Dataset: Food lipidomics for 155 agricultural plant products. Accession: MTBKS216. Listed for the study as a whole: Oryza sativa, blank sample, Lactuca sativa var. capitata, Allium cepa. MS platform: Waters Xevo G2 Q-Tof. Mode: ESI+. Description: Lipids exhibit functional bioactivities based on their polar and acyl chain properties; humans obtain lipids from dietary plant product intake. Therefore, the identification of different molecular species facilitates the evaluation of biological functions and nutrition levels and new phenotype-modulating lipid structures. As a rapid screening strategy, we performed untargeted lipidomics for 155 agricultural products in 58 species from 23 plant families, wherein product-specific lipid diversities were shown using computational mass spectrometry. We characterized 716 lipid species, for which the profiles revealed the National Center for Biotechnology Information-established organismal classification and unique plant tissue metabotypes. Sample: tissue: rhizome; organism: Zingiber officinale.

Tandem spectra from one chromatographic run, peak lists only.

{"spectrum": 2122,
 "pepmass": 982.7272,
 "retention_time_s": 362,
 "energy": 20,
 "productMz": [217.1949, 356.2952, 572.4653, 575.5021, 576.5074, 577.4997, 577.5261, 766.5530, 982.7177],
 "intensity": [100, 31, 33, 1000, 392, 42, 40, 39, 68]}

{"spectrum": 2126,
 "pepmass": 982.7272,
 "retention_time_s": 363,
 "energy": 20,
 "productMz": [215.1694, 217.1945, 356.2856, 356.3031, 406.1967, 575.5012, 576.5057, 577.5114, 766.5352],
 "intensity": [27, 99, 26, 24, 31, 1000, 363, 82, 36]}

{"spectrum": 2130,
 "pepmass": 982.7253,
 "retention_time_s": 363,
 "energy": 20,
 "productMz": [217.1939, 218.1817, 356.2982, 575.5049, 576.5047, 577.4855, 577.5106, 982.7308],
 "intensity": [89, 20, 66, 1000, 425, 41, 71, 50]}

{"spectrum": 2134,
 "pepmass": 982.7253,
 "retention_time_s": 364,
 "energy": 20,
 "productMz": [135.1161, 217.1933, 356.2883, 572.4659, 575.5031, 576.4261, 576.5079, 577.4965, 577.5223, 982.7194],
 "intensity": [22, 77, 35, 23, 1000, 29, 441, 59, 44, 54]}

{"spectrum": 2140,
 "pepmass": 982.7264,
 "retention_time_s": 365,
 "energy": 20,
 "productMz": [217.1808, 217.1974, 406.2083, 572.4824, 575.5012, 576.5061, 577.5102, 982.7269],
 "intensity": [28, 103, 25, 35, 1000, 404, 58, 38]}

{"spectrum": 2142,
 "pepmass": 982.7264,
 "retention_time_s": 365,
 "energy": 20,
 "productMz": [217.1937, 218.2018, 356.2952, 572.5001, 575.5011, 576.5059, 577.5020, 766.5300, 982.7343],
 "intensity": [109, 22, 104, 23, 1000, 396, 82, 33, 60]}

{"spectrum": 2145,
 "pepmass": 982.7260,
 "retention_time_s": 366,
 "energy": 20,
 "productMz": [217.1981, 337.2754, 356.2911, 406.2213, 575.5024, 576.5092, 577.5140, 766.5383],
 "intensity": [83, 24, 65, 21, 1000, 363, 110, 30]}

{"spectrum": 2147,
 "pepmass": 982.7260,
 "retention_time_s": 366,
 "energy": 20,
 "productMz": [217.1946, 356.2931, 356.3122, 357.2924, 572.4932, 572.5249, 573.4729, 575.4841, 575.5059, 576.5034, 577.5092, 766.5250],
 "intensity": [169, 62, 23, 25, 21, 40, 20, 410, 1000, 395, 115, 25]}

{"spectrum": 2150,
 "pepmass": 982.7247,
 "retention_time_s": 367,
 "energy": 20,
 "productMz": [121.0989, 217.1956, 356.2967, 575.5023, 576.5076, 577.5068, 577.5345, 578.5065, 766.5311, 982.7214],
 "intensity": [21, 103, 40, 1000, 424, 69, 47, 21, 46, 39]}

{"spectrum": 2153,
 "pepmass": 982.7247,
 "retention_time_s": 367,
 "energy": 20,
 "productMz": [217.1946, 218.2039, 356.2946, 572.4701, 575.5026, 576.5096, 577.4905, 577.5151, 593.0240, 766.5527, 982.7305],
 "intensity": [87, 21, 40, 47, 1000, 466, 41, 91, 29, 30, 49]}

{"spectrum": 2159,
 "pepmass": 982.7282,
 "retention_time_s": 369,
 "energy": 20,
 "productMz": [217.1921, 263.2303, 332.2844, 356.2901, 356.3048, 357.2864, 548.4722, 573.4844, 575.5022, 576.4962, 576.5248, 577.5156, 577.5422, 768.5477, 982.7289],
 "intensity": [95, 23, 30, 56, 35, 22, 27, 43, 1000, 339, 184, 93, 36, 23, 89]}

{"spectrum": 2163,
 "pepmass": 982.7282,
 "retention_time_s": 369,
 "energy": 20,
 "productMz": [217.1822, 217.1962, 218.1992, 239.2323, 356.3014, 572.4907, 575.5029, 576.5072, 577.4889, 577.5201, 582.4387, 590.4835, 766.5576, 790.7593, 982.7254],
 "intensity": [90, 80, 46, 21, 28, 29, 1000, 456, 29, 177, 43, 26, 20, 25, 104]}

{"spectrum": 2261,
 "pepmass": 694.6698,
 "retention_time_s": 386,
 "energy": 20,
 "productMz": [108.0789, 111.1115, 134.1024, 135.1196, 237.2217, 245.2275, 262.2555, 263.2478, 280.2640, 298.2535, 298.2775, 316.2570, 316.2824, 396.4178, 450.4462, 468.4589, 507.3723, 578.5360, 658.6544, 659.6607, 676.5903, 676.6430, 676.6703, 677.5026, 677.6561, 678.6591, 678.6973, 694.6622],
 "intensity": [37, 33, 39, 68, 40, 35, 230, 52, 442, 29, 326, 30, 112, 187, 30, 33, 36, 36, 154, 67, 35, 595, 663, 37, 1000, 58, 42, 614]}

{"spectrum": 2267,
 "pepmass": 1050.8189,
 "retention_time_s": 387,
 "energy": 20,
 "productMz": [123.1213, 237.2144, 237.2278, 239.2387, 240.2353, 263.2288, 323.2411, 337.2725, 339.2930, 340.2986, 397.2525, 398.2580, 415.2697, 416.2715, 417.2800, 601.5184, 602.5125, 619.5329, 752.5458, 1050.8219],
 "intensity": [25, 48, 25, 421, 82, 30, 37, 141, 120, 30, 70, 25, 1000, 228, 22, 149, 69, 36, 20, 144]}

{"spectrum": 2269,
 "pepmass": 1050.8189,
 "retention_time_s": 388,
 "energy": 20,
 "productMz": [237.2165, 237.2274, 239.2363, 240.2400, 323.2568, 337.2747, 338.2755, 339.2851, 340.2892, 397.2562, 398.2621, 415.2694, 416.2727, 576.5233, 601.5121, 602.5276, 603.4634],
 "intensity": [36, 35, 392, 74, 25, 147, 25, 246, 25, 165, 20, 1000, 161, 22, 163, 51, 21]}

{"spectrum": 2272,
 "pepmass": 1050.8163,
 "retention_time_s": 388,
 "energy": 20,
 "productMz": [237.2201, 238.2330, 239.2361, 240.2424, 323.2632, 337.2698, 339.2856, 340.3016, 397.2590, 415.2679, 416.2585, 416.2749, 417.2665, 541.4914, 601.5170, 602.5314, 619.5266, 620.5399, 1050.8141],
 "intensity": [43, 21, 312, 83, 22, 121, 215, 30, 93, 1000, 70, 198, 25, 20, 120, 25, 44, 28, 99]}

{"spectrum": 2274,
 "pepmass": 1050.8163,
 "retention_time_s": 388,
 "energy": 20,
 "productMz": [143.0309, 159.0291, 237.2198, 239.2360, 240.2413, 323.2557, 337.2387, 337.2704, 338.2749, 339.2745, 339.2891, 340.2937, 359.2532, 397.2601, 415.2169, 415.2679, 416.2716, 417.2761, 601.5109, 602.5208, 619.5311, 620.5376, 1050.8209],
 "intensity": [28, 22, 76, 429, 90, 36, 23, 157, 27, 78, 149, 49, 20, 81, 24, 1000, 188, 21, 179, 101, 39, 27, 197]}

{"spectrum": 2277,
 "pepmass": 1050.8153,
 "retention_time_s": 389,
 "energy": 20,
 "productMz": [123.1171, 237.2230, 239.2373, 240.2408, 313.2752, 337.2719, 338.2874, 339.2886, 340.2928, 347.2649, 397.2578, 415.2675, 416.2660, 423.2725, 601.5098, 601.5364, 602.5086, 602.5375, 619.5338],
 "intensity": [31, 80, 458, 68, 54, 125, 43, 226, 39, 29, 106, 1000, 247, 34, 92, 40, 47, 26, 53]}

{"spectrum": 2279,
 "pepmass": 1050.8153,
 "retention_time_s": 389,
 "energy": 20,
 "productMz": [137.1299, 141.0134, 159.0275, 237.2150, 237.2262, 239.2371, 240.2330, 240.2418, 263.2402, 313.2771, 337.2615, 337.2805, 338.2690, 339.2881, 340.2859, 397.2539, 398.2621, 406.2245, 415.2678, 415.3727, 416.2665, 439.2622, 441.2918, 601.5158, 602.5012, 602.5324, 619.5187, 1050.8239],
 "intensity": [41, 42, 43, 50, 33, 541, 34, 55, 28, 36, 88, 120, 30, 181, 54, 166, 30, 30, 1000, 23, 276, 22, 26, 140, 24, 73, 43, 161]}

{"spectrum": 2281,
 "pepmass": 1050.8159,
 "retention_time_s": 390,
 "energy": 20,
 "productMz": [141.0130, 141.0225, 219.2133, 237.2201, 239.2361, 240.2414, 263.2415, 265.2556, 313.2724, 337.2714, 338.2852, 339.2898, 340.2895, 397.2508, 415.2683, 416.2654, 421.2388, 439.2823, 441.2903, 601.5081, 601.5563, 602.5088, 619.5331, 753.5329, 1050.8223],
 "intensity": [37, 26, 26, 53, 489, 91, 33, 20, 20, 164, 21, 185, 49, 69, 1000, 155, 20, 27, 25, 124, 24, 36, 97, 29, 132]}

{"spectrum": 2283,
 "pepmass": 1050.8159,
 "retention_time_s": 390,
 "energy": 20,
 "productMz": [137.1390, 141.0203, 159.0277, 221.2285, 237.2226, 238.2283, 239.2375, 240.2438, 244.2639, 258.2517, 263.2393, 265.2487, 313.2704, 337.2749, 339.2708, 339.2911, 397.2576, 415.2689, 416.2668, 417.2826, 439.2697, 577.5159, 601.4865, 601.5236, 602.5245, 619.5122, 619.5472, 1050.8173],
 "intensity": [21, 22, 21, 23, 66, 30, 604, 83, 21, 25, 45, 35, 33, 166, 38, 241, 167, 1000, 206, 28, 52, 26, 28, 190, 114, 30, 25, 191]}

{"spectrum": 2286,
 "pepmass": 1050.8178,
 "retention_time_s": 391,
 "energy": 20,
 "productMz": [159.0282, 237.2203, 239.2373, 240.2388, 263.2324, 313.2757, 317.2554, 337.2719, 339.2724, 339.2953, 397.2413, 397.2605, 415.1696, 415.2327, 415.2672, 416.2703, 417.2524, 439.2574, 442.2899, 601.5164, 602.5139, 603.5331, 619.5411, 620.5326, 789.1918, 1050.8186],
 "intensity": [21, 42, 491, 35, 29, 38, 37, 125, 42, 165, 42, 57, 30, 42, 1000, 175, 26, 23, 28, 145, 65, 24, 27, 29, 23, 198]}

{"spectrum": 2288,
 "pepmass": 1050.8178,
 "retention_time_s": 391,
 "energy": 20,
 "productMz": [107.0861, 143.0296, 189.1630, 237.2212, 239.2372, 240.2308, 265.2477, 270.2286, 314.2861, 317.2393, 323.2561, 337.2661, 339.2894, 368.2550, 397.2626, 398.2718, 415.2654, 416.2763, 417.2764, 421.2591, 439.2797, 441.2842, 577.5007, 601.4791, 601.5236, 602.4941, 602.5178, 1050.8177],
 "intensity": [55, 52, 30, 34, 378, 46, 53, 51, 32, 52, 43, 149, 159, 37, 156, 34, 1000, 187, 44, 67, 36, 168, 57, 83, 148, 36, 42, 237]}

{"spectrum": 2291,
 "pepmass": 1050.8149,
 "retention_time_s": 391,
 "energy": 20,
 "productMz": [135.1159, 141.0105, 159.0374, 237.2251, 239.2390, 240.2272, 240.2505, 313.2712, 319.2599, 337.2684, 337.2851, 338.2794, 339.2860, 340.2950, 385.2473, 397.2592, 403.2425, 415.1381, 415.2685, 416.2747, 439.2680, 577.5103, 601.4940, 601.5281, 602.5310, 619.5221, 619.5522, 1050.8000],
 "intensity": [33, 45, 40, 63, 345, 94, 46, 87, 47, 153, 51, 50, 246, 49, 29, 49, 34, 39, 1000, 224, 41, 29, 67, 194, 79, 38, 34, 88]}

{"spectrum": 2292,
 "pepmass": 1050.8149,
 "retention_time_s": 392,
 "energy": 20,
 "productMz": [215.1228, 239.2356, 240.2420, 263.2213, 263.2343, 291.2361, 313.2640, 314.2674, 323.2532, 337.2622, 337.2733, 339.2892, 379.2469, 397.2494, 415.2681, 416.2604, 416.2784, 417.2746, 577.5206, 601.5018, 601.5228, 601.5486, 602.4926, 602.5225, 619.5365, 657.6928, 679.5079],
 "intensity": [25, 388, 37, 36, 39, 26, 36, 25, 27, 31, 102, 214, 26, 82, 1000, 62, 167, 27, 65, 81, 100, 35, 28, 26, 28, 26, 22]}

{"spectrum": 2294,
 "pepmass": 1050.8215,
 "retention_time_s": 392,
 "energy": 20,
 "productMz": [143.0336, 237.2222, 239.2357, 240.2410, 245.2370, 261.2296, 317.2536, 323.2523, 337.2737, 339.2469, 339.2734, 339.2911, 353.2727, 357.2474, 397.2528, 397.2735, 415.2709, 416.2643, 416.2837, 421.2653, 439.2742, 441.2864, 577.5200, 601.5176, 602.5170, 619.5363, 754.5709, 1050.8105],
 "intensity": [105, 102, 401, 132, 34, 34, 38, 53, 143, 43, 103, 140, 32, 59, 75, 96, 1000, 222, 125, 41, 70, 53, 156, 161, 60, 54, 43, 72]}

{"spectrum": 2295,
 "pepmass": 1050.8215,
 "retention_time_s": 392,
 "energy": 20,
 "productMz": [141.1647, 228.1107, 237.2221, 239.2286, 239.2415, 240.2424, 263.2379, 313.2631, 337.2786, 339.2304, 339.2860, 385.2301, 397.2580, 403.2590, 415.2646, 416.2575, 416.2766, 421.2743, 439.2619, 441.2675, 441.2992, 575.5015, 577.4980, 578.5215, 601.5261, 619.5324, 751.4952, 1050.8297],
 "intensity": [75, 43, 91, 133, 214, 71, 55, 64, 97, 46, 95, 84, 85, 56, 1000, 149, 294, 57, 124, 58, 81, 63, 58, 63, 67, 120, 44, 238]}

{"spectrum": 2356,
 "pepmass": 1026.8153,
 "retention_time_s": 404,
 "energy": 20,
 "productMz": [113.0150, 237.2255, 239.2326, 239.2463, 240.2357, 313.2645, 313.2797, 323.2541, 339.2612, 339.2835, 340.2758, 340.2960, 341.2877, 397.2545, 415.2682, 416.2683, 416.2940, 417.2652, 566.9160, 577.4717, 577.5023, 577.5340, 578.5190, 595.5400, 753.5560, 845.7242],
 "intensity": [41, 111, 717, 127, 29, 93, 114, 56, 52, 199, 33, 57, 31, 128, 1000, 306, 40, 54, 59, 59, 85, 134, 83, 21, 32, 57]}

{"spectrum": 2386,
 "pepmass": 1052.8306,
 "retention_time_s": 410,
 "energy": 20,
 "productMz": [109.1001, 112.9138, 159.0301, 237.2178, 239.2368, 240.2403, 337.2681, 337.2818, 338.2698, 341.2942, 341.3143, 342.2981, 397.2503, 398.2559, 403.2259, 415.2686, 416.2743, 443.3069, 579.5339, 603.5120, 603.5482, 604.5150, 604.5516, 605.3827, 605.5317, 616.3759, 755.5728, 1052.8247],
 "intensity": [43, 52, 26, 64, 384, 106, 177, 160, 37, 76, 57, 72, 146, 30, 68, 1000, 260, 53, 26, 83, 97, 41, 42, 35, 40, 55, 44, 139]}

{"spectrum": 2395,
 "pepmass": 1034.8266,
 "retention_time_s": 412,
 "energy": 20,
 "productMz": [149.1319, 153.0927, 239.2364, 250.2457, 263.2239, 263.2377, 303.2262, 313.2734, 314.2755, 337.2711, 338.2778, 371.2524, 401.2734, 401.2966, 402.2790, 407.2751, 425.2932, 575.5009, 576.4686, 576.5013, 579.0723, 599.4995, 600.5194, 617.4885, 617.5273, 981.1536, 996.0078, 1034.8259],
 "intensity": [44, 40, 116, 48, 73, 94, 43, 684, 119, 1000, 246, 77, 56, 57, 84, 79, 87, 718, 78, 175, 45, 195, 86, 131, 119, 58, 46, 489]}

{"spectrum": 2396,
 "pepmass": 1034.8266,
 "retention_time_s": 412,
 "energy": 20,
 "productMz": [105.0655, 239.2380, 245.2270, 263.2347, 305.2388, 313.2731, 314.2765, 315.8497, 337.2721, 338.2716, 371.2524, 383.2555, 383.2777, 389.2711, 401.2812, 402.2849, 425.2923, 575.4989, 576.4982, 576.5386, 593.4789, 599.4189, 599.5134, 600.5125, 617.5089, 618.4965, 999.8141, 1034.8191],
 "intensity": [50, 69, 74, 104, 35, 1000, 164, 44, 841, 119, 48, 32, 41, 80, 88, 34, 57, 526, 166, 41, 59, 36, 104, 43, 167, 116, 60, 454]}

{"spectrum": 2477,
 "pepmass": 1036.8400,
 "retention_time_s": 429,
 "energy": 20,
 "productMz": [200.1487, 239.2460, 263.2326, 313.2704, 313.2845, 314.2830, 337.2748, 338.2824, 339.2780, 339.2906, 340.2914, 389.2738, 401.2919, 402.3132, 407.2787, 425.2896, 427.2899, 575.4877, 575.5161, 577.5009, 577.5276, 578.5198, 578.5411, 595.5269, 601.5190, 603.5194, 763.3193, 1036.8372],
 "intensity": [118, 78, 231, 833, 837, 299, 842, 109, 423, 1000, 342, 89, 172, 120, 339, 225, 77, 109, 156, 313, 557, 178, 205, 116, 591, 94, 78, 720]}

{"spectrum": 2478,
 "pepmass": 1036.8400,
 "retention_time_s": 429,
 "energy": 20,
 "productMz": [134.1093, 165.1682, 239.2473, 263.2221, 263.2371, 313.2705, 313.3495, 314.2746, 314.2888, 337.2734, 338.2753, 339.2901, 340.2906, 344.1122, 371.2476, 389.2813, 427.3222, 575.5174, 576.5007, 577.5191, 578.5245, 578.5433, 579.5021, 601.5098, 602.5456, 619.5190, 701.6590, 1036.8411],
 "intensity": [56, 71, 178, 57, 57, 1000, 200, 159, 181, 164, 79, 907, 230, 82, 168, 56, 55, 118, 63, 582, 347, 98, 208, 315, 71, 66, 206, 336]}

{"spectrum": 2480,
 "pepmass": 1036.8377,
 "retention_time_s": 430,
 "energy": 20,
 "productMz": [153.1229, 158.0786, 160.1182, 263.2375, 305.2563, 313.2765, 337.2721, 338.2757, 339.2859, 339.3130, 340.2719, 340.2966, 371.2566, 383.2789, 391.2958, 425.2916, 575.4882, 576.5139, 577.5157, 578.5290, 579.5246, 595.5112, 601.5011, 602.5096, 602.5319, 619.5231, 619.5676, 1036.8438],
 "intensity": [79, 94, 67, 236, 64, 863, 299, 166, 1000, 91, 70, 243, 106, 90, 64, 173, 65, 53, 808, 499, 122, 63, 403, 57, 73, 86, 60, 344]}

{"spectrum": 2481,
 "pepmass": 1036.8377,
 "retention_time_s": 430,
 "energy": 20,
 "productMz": [189.1562, 239.2415, 245.2243, 265.2504, 313.2654, 313.2776, 314.2756, 337.2528, 337.2714, 337.2887, 338.2787, 339.2628, 339.2905, 340.2972, 401.2734, 401.2935, 407.2631, 425.2881, 575.5114, 577.4582, 577.5143, 578.5092, 595.5167, 601.4864, 601.5267, 602.5107, 631.1585, 1036.8365],
 "intensity": [75, 51, 63, 133, 419, 540, 414, 52, 235, 59, 95, 88, 739, 91, 58, 133, 72, 98, 81, 117, 1000, 268, 61, 58, 385, 100, 133, 422]}

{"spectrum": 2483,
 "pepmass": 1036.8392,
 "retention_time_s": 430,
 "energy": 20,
 "productMz": [121.1013, 205.1610, 239.2325, 245.2213, 263.2329, 265.2504, 275.0667, 313.2734, 314.2817, 337.2738, 338.2742, 339.2912, 340.2964, 389.2612, 390.2853, 401.2848, 407.2758, 458.1675, 575.5058, 577.5153, 578.5215, 579.5405, 595.5279, 601.5182, 603.4943, 619.5117, 763.5388, 1036.8293],
 "intensity": [78, 182, 326, 124, 56, 64, 58, 1000, 160, 243, 58, 873, 160, 63, 55, 103, 70, 62, 70, 788, 338, 73, 74, 182, 76, 57, 56, 191]}

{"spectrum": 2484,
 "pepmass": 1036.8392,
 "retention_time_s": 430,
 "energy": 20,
 "productMz": [263.2337, 263.2492, 264.2394, 265.2471, 313.2636, 313.2753, 314.2702, 335.2476, 337.2589, 337.2785, 339.2870, 340.2968, 371.2603, 389.2953, 401.2847, 407.2818, 425.2971, 575.4993, 577.5089, 577.5378, 578.5114, 595.5098, 601.4816, 601.5099, 601.5302, 602.5226, 619.5239, 1036.8406],
 "intensity": [139, 221, 76, 148, 340, 825, 110, 80, 114, 267, 1000, 77, 71, 73, 69, 165, 88, 231, 837, 261, 300, 70, 86, 95, 120, 187, 103, 380]}

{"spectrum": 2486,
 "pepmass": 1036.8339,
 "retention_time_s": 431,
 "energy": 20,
 "productMz": [107.0847, 259.2054, 263.2197, 263.2410, 313.2632, 313.2743, 314.2844, 337.2762, 338.2781, 339.2515, 339.2880, 340.2906, 353.2551, 401.2782, 407.2840, 425.2883, 427.3096, 476.3687, 575.5005, 577.5152, 578.5005, 578.5343, 601.4716, 601.5001, 601.5279, 602.5242, 620.5339, 1036.8184],
 "intensity": [55, 64, 54, 67, 389, 760, 145, 346, 241, 67, 957, 168, 55, 147, 86, 119, 82, 251, 298, 1000, 89, 363, 63, 67, 112, 90, 79, 284]}

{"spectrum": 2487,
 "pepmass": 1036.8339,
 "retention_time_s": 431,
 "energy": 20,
 "productMz": [147.1154, 189.1329, 215.8170, 239.2360, 263.2319, 263.2451, 264.2341, 313.2726, 314.2746, 337.2635, 338.2740, 339.2929, 340.2878, 340.3008, 383.2769, 391.2752, 401.2937, 407.2882, 425.2874, 575.4996, 577.5136, 578.5224, 579.5046, 595.5307, 601.5154, 601.5422, 619.5496, 1036.8322],
 "intensity": [79, 66, 75, 98, 96, 69, 147, 916, 87, 65, 161, 1000, 207, 89, 94, 74, 120, 93, 165, 65, 946, 203, 99, 116, 133, 60, 62, 162]}

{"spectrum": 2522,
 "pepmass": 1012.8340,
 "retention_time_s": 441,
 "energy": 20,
 "productMz": [111.1112, 124.1140, 145.0485, 239.2296, 239.2428, 257.2312, 258.2425, 261.1479, 313.2420, 313.2756, 314.2736, 323.3864, 339.2886, 340.2899, 340.3092, 341.2981, 383.2702, 383.3010, 401.2859, 401.3045, 402.2928, 577.5180, 578.5125, 578.5405, 579.5228, 595.5361, 739.9736, 839.7953],
 "intensity": [59, 47, 47, 139, 167, 40, 47, 114, 34, 778, 129, 37, 942, 113, 39, 35, 84, 40, 293, 73, 53, 1000, 233, 238, 48, 71, 65, 59]}

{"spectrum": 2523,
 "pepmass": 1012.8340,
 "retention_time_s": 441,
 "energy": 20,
 "productMz": [121.1038, 127.0418, 239.2375, 240.2407, 257.2465, 265.2523, 313.2697, 314.2793, 329.2664, 339.2889, 340.2896, 340.4184, 341.2971, 383.2859, 384.2735, 401.2743, 401.2971, 402.2842, 406.2164, 575.5143, 577.4265, 577.4685, 577.5184, 578.5072, 579.4641, 579.5254, 595.5368, 909.6714],
 "intensity": [40, 56, 245, 56, 44, 139, 594, 175, 46, 764, 358, 54, 53, 170, 65, 204, 291, 47, 30, 40, 73, 41, 1000, 334, 35, 93, 87, 35]}

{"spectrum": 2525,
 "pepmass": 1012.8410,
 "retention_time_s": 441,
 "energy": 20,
 "productMz": [127.0429, 145.0510, 165.1549, 207.1265, 239.2386, 257.2446, 268.2578, 313.2797, 314.2751, 314.2875, 339.2500, 339.2918, 340.2945, 383.2813, 383.3033, 401.2697, 401.2896, 401.3097, 402.2984, 403.2798, 575.4953, 577.5213, 578.5136, 579.5277, 595.5411, 596.5396, 639.5385, 1012.8359],
 "intensity": [88, 39, 96, 38, 275, 26, 83, 848, 148, 55, 51, 673, 147, 207, 60, 45, 124, 93, 64, 32, 31, 1000, 369, 63, 74, 53, 35, 152]}

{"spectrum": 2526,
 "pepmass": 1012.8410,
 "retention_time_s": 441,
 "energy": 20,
 "productMz": [137.1336, 145.0534, 239.2377, 240.2381, 313.2753, 314.2665, 314.2798, 315.2897, 330.1669, 339.2924, 340.2825, 340.3001, 383.2738, 401.2847, 401.3024, 402.2787, 466.3013, 577.4721, 577.5159, 578.4221, 578.5189, 578.5496, 579.5078, 591.4302, 594.5248, 595.5121, 595.5436, 1012.8375],
 "intensity": [49, 72, 259, 83, 834, 94, 46, 42, 48, 1000, 173, 127, 185, 181, 87, 114, 61, 62, 961, 41, 449, 426, 44, 56, 43, 93, 63, 541]}

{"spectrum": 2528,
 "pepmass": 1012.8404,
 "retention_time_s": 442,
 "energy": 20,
 "productMz": [127.0397, 145.0454, 239.2204, 239.2380, 240.2399, 241.2504, 313.2739, 314.2659, 314.2763, 339.2811, 339.2954, 340.2960, 383.2462, 383.2819, 384.2619, 384.2883, 401.2837, 401.3143, 402.2806, 577.4975, 577.5259, 578.5010, 578.5277, 579.5323, 595.5233, 777.9594, 980.4113, 1012.8303],
 "intensity": [131, 34, 372, 323, 30, 44, 1000, 73, 227, 895, 710, 184, 33, 172, 31, 132, 681, 245, 54, 525, 552, 110, 483, 68, 52, 33, 32, 231]}

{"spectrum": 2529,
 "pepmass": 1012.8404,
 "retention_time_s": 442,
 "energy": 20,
 "productMz": [127.0409, 130.1294, 137.1273, 145.0470, 145.0560, 239.2340, 240.2484, 258.2495, 313.2709, 314.2737, 315.2741, 339.2856, 339.2993, 340.2897, 383.2743, 401.2910, 402.2984, 568.2098, 577.4255, 577.4529, 577.5117, 577.5432, 578.5133, 595.5207, 595.5493, 703.5430, 980.6575, 1012.8381],
 "intensity": [41, 63, 162, 97, 31, 295, 74, 58, 997, 89, 36, 789, 360, 135, 272, 497, 67, 51, 34, 53, 1000, 356, 521, 59, 33, 47, 33, 317]}

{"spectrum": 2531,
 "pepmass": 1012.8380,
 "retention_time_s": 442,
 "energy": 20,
 "productMz": [101.0531, 127.0379, 137.1328, 145.0552, 239.2325, 239.2430, 265.2580, 313.2167, 313.2715, 314.2742, 339.2847, 340.2989, 383.2670, 383.2827, 401.2846, 402.2994, 424.9242, 467.5307, 577.5198, 578.4859, 578.5244, 579.5443, 595.5224, 595.5457, 596.5151, 597.5295, 740.5743, 1012.8444],
 "intensity": [35, 23, 40, 41, 85, 173, 31, 22, 698, 161, 772, 136, 55, 71, 206, 102, 88, 30, 1000, 33, 380, 43, 29, 73, 24, 25, 38, 207]}

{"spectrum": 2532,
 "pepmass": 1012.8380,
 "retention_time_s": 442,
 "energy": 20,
 "productMz": [109.0269, 109.1021, 127.0400, 127.0479, 239.2370, 240.2456, 313.2753, 314.2549, 314.2777, 315.2658, 339.2906, 340.2819, 340.3041, 341.2855, 366.2689, 383.2825, 384.2817, 401.2692, 401.2874, 401.3033, 415.8724, 575.4539, 577.4860, 577.5248, 578.5186, 579.5380, 596.5363, 1012.8433],
 "intensity": [41, 46, 45, 33, 180, 49, 1000, 114, 123, 34, 993, 93, 64, 66, 34, 169, 127, 81, 185, 309, 62, 33, 271, 951, 449, 46, 40, 177]}

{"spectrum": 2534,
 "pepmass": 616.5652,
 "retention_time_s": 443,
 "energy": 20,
 "productMz": [125.1297, 135.0749, 151.0681, 151.0754, 151.0826, 153.0914, 340.8370, 417.3094, 417.3664, 418.3766, 599.5363, 600.5652],
 "intensity": [51, 35, 160, 310, 134, 179, 26, 35, 1000, 344, 42, 34]}

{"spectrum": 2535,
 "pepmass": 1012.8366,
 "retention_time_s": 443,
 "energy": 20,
 "productMz": [123.1207, 137.1296, 145.0493, 145.0575, 170.2030, 239.2224, 239.2386, 240.2422, 257.2490, 313.2600, 313.2755, 314.2711, 339.2845, 339.2971, 340.2743, 340.2940, 383.2819, 401.1913, 401.2746, 401.2910, 402.2955, 577.5110, 578.5075, 579.5294, 579.5545, 595.5244, 595.5529, 1012.8253],
 "intensity": [75, 26, 47, 48, 26, 117, 249, 62, 113, 307, 426, 233, 396, 337, 69, 81, 129, 24, 113, 386, 78, 1000, 406, 25, 33, 24, 37, 136]}

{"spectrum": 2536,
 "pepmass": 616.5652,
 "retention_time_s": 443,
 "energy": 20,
 "productMz": [111.1152, 121.0668, 123.0767, 135.0819, 151.0670, 151.0759, 152.0789, 153.0799, 153.0919, 175.1075, 333.2376, 399.3459, 417.3716, 417.3919, 418.3763, 419.3929, 599.5265, 599.5533, 601.5586],
 "intensity": [37, 23, 43, 48, 283, 620, 78, 35, 147, 45, 41, 44, 1000, 277, 491, 22, 32, 23, 24]}

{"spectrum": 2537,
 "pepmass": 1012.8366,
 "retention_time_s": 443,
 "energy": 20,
 "productMz": [109.0310, 123.1140, 145.0450, 239.2388, 240.1290, 240.2462, 253.8597, 313.2524, 313.2710, 313.2812, 314.2641, 314.2846, 339.2519, 339.2839, 339.2982, 340.2992, 341.2967, 383.2759, 401.2824, 401.3059, 402.2940, 552.4870, 577.5155, 578.5280, 579.5118, 595.5109, 666.5378, 1012.8349],
 "intensity": [57, 57, 40, 69, 164, 51, 51, 121, 320, 480, 61, 230, 47, 376, 370, 358, 47, 132, 155, 137, 124, 44, 1000, 374, 77, 99, 39, 443]}
